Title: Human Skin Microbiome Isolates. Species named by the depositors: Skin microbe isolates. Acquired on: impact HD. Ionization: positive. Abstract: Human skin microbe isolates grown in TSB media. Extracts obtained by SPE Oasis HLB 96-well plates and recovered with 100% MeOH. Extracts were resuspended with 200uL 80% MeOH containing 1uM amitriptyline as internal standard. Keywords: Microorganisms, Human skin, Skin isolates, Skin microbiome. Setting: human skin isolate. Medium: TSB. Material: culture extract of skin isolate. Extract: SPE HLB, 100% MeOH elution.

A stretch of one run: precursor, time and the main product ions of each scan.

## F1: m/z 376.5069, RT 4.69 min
- 360.189 119
- 359.191 211
- 358.187 1000
- 343.166 340
- 318.231 155
- 223.032 203
- 211.123 106
- 211.059 193
- 155.058 103
- 148.986 231
- 130.975 371
- 129.074 133
- 120.052 118
- 110.042 153

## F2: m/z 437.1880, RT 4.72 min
- 437.187 1000
- 435.265 166
- 326.194 120
- 303.106 200
- 263.122 138
- 254.137 163
- 229.135 348
- 226.138 195
- 136.049 364
- 129.076 472
- 127.060 137
- 120.053 252
- 110.041 460
- 70.030 350

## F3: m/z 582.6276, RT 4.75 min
- 558.013 138
- 437.190 181
- 326.161 172
- 263.124 1000
- 226.138 254
- 209.075 160
- 171.055 144
- 169.110 344
- 136.048 194
- 129.075 211
- 120.053 136
- 110.042 215
- 86.065 171
- 70.030 297

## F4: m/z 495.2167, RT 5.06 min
- 495.214 1000
- 478.210 62
- 440.153 93
- 439.151 139
- 374.179 47
- 373.171 59
- 212.062 37
- 211.060 170
- 195.063 39
- 154.992 43
- 130.974 40
- 120.054 33
- 106.007 68
- 105.004 779

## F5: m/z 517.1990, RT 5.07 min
- 517.198 1000
- 515.365 109
- 515.322 42
- 515.297 36
- 345.188 29
- 333.065 41
- 267.116 31
- 171.056 32
- 169.110 49
- 130.975 29
- 129.075 52
- 120.055 42
- 100.045 30
- 70.030 35

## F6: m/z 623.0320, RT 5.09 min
- 623.032 899
- 558.014 348
- 541.006 90
- 540.004 1000
- 477.985 401
- 475.990 246
- 457.978 73
- 455.982 202
- 415.966 141
- 413.970 174
- 393.964 254
- 351.950 98
- 331.943 136
- 289.930 79

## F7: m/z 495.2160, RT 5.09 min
- 495.217 1000
- 493.294 23
- 479.215 40
- 478.217 48
- 440.152 41
- 439.153 147
- 422.150 23
- 373.175 38
- 212.063 25
- 211.060 149
- 195.065 41
- 136.048 27
- 106.007 70
- 105.004 820

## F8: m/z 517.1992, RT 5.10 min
- 517.197 1000
- 515.367 73
- 515.329 38
- 475.197 24
- 333.064 22
- 251.134 25
- 227.141 27
- 213.040 42
- 195.068 19
- 183.126 22
- 171.055 20
- 143.096 26
- 143.055 25
- 86.064 22

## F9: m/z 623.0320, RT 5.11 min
- 623.032 866
- 558.015 316
- 541.008 78
- 540.004 1000
- 477.985 372
- 475.989 226
- 457.979 62
- 455.982 204
- 415.966 153
- 413.969 155
- 393.963 224
- 351.950 95
- 331.943 152
- 289.930 93

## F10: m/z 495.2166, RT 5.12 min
- 495.216 974
- 478.213 57
- 440.152 50
- 439.149 218
- 374.176 40
- 373.175 69
- 212.066 43
- 211.060 252
- 195.067 47
- 155.057 36
- 110.042 59
- 106.009 93
- 105.004 1000
- 77.005 34

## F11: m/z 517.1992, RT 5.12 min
- 517.198 1000
- 515.370 123
- 515.295 69
- 429.213 45
- 333.063 47
- 213.033 49
- 183.128 51
- 166.038 43
- 155.057 46
- 130.976 97
- 129.075 56
- 127.060 56
- 86.063 62
- 84.047 55

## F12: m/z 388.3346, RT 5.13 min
- 388.334 56
- 347.183 18
- 270.237 221
- 269.233 1000
- 256.221 129
- 255.216 354
- 186.088 20
- 167.000 27
- 148.990 24
- 133.007 18
- 130.975 25
- 110.041 32

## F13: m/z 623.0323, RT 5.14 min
- 623.032 824
- 558.015 332
- 541.009 89
- 540.004 1000
- 477.985 383
- 475.990 229
- 457.979 60
- 455.983 212
- 415.965 138
- 413.970 165
- 393.964 242
- 351.951 98
- 331.944 147
- 289.932 85

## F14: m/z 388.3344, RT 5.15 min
- 388.336 51
- 347.195 51
- 326.295 49
- 270.239 324
- 269.233 809
- 256.221 201
- 255.216 1000
- 236.156 51
- 194.999 71
- 148.988 95
- 115.008 56
- 113.033 50
- 110.042 66
- 95.054 84

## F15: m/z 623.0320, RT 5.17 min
- 623.032 895
- 558.016 336
- 541.007 96
- 540.004 1000
- 477.985 419
- 475.988 236
- 455.982 210
- 415.966 140
- 413.970 158
- 393.963 256
- 353.946 71
- 351.951 116
- 331.943 133
- 289.931 89

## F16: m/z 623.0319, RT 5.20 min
- 623.031 839
- 558.015 349
- 541.004 73
- 540.003 1000
- 477.985 354
- 475.989 236
- 457.978 60
- 455.982 228
- 415.965 144
- 413.969 144
- 393.963 257
- 351.950 106
- 331.943 148
- 289.931 82

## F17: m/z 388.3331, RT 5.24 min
- 388.335 117
- 285.251 21
- 284.253 202
- 283.250 1000
- 255.216 15
- 166.997 16
- 150.088 55
- 133.079 65
- 132.075 641
- 114.062 85
- 88.043 28
- 81.038 21
- 71.050 17
- 70.031 19

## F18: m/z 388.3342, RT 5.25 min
- 388.332 82
- 284.252 188
- 283.250 1000
- 195.000 12
- 150.088 71
- 148.985 11
- 133.078 53
- 132.076 619
- 130.976 16
- 129.073 12
- 114.063 88
- 95.055 26
- 88.044 63
- 70.030 19

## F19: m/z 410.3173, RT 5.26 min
- 410.315 1000
- 295.251 94
- 156.056 49
- 133.079 79
- 132.076 928
- 114.059 48
- 86.067 49
- 84.047 50
- 70.029 62

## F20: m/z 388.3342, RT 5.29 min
- 388.338 98
- 299.045 75
- 285.257 44
- 284.254 210
- 283.249 1000
- 225.025 169
- 224.046 42
- 223.046 66
- 207.013 48
- 167.035 42
- 150.088 43
- 132.076 685
- 130.974 51
- 114.061 113

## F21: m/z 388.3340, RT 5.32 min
- 388.333 142
- 299.050 223
- 284.253 192
- 283.250 1000
- 281.042 57
- 226.025 154
- 225.025 487
- 223.047 193
- 207.014 108
- 149.018 50
- 132.075 559
- 130.975 90
- 114.064 79
- 88.043 69

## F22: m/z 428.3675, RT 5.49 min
- 428.368 58
- 311.272 53
- 310.270 276
- 309.267 1000
- 135.092 12
- 123.087 10
- 121.075 18
- 109.072 11
- 107.055 18
- 99.013 16
- 97.070 21
- 95.056 29
- 83.053 40
- 81.037 15

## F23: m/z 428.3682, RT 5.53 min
- 428.368 60
- 312.289 14
- 311.274 27
- 310.270 244
- 309.266 1000
- 247.230 12
- 135.092 17
- 121.074 31
- 109.073 24
- 99.012 12
- 97.071 17
- 95.054 21
- 83.052 16
- 81.034 15

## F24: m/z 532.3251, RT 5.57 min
- 532.318 209
- 529.347 171
- 408.336 134
- 312.282 287
- 311.285 1000
- 263.122 176
- 249.100 95
- 181.081 101
- 130.977 115
- 129.076 122
- 102.060 101
- 84.049 100
- 70.031 145

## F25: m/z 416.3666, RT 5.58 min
- 416.366 63
- 299.274 34
- 298.270 260
- 297.266 1000
- 285.259 10
- 284.256 75
- 283.249 323
- 97.070 15
- 95.055 11

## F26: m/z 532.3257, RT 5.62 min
- 529.348 397
- 419.222 176
- 389.209 220
- 363.166 160
- 312.287 313
- 311.283 1000
- 226.137 158
- 217.118 174
- 189.064 158
- 136.049 169
- 115.057 186
- 70.030 239

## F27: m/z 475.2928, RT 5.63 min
- 473.343 61
- 419.223 49
- 381.178 21
- 365.174 20
- 364.167 127
- 363.163 596
- 309.105 34
- 308.103 117
- 307.097 847
- 253.035 27
- 252.036 129
- 251.031 1000
- 174.996 18
- 147.094 25

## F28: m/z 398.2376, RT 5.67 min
- 398.239 1000
- 396.223 58
- 395.158 40
- 287.113 50
- 283.248 240

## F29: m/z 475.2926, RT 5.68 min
- 419.228 26
- 365.169 18
- 364.167 131
- 363.163 455
- 325.107 18
- 309.104 15
- 308.101 165
- 307.097 816
- 269.043 16
- 253.036 18
- 252.034 134
- 251.031 1000
- 174.993 24
- 147.092 21

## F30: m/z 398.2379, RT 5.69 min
- 398.236 1000
- 283.250 149
- 113.067 41
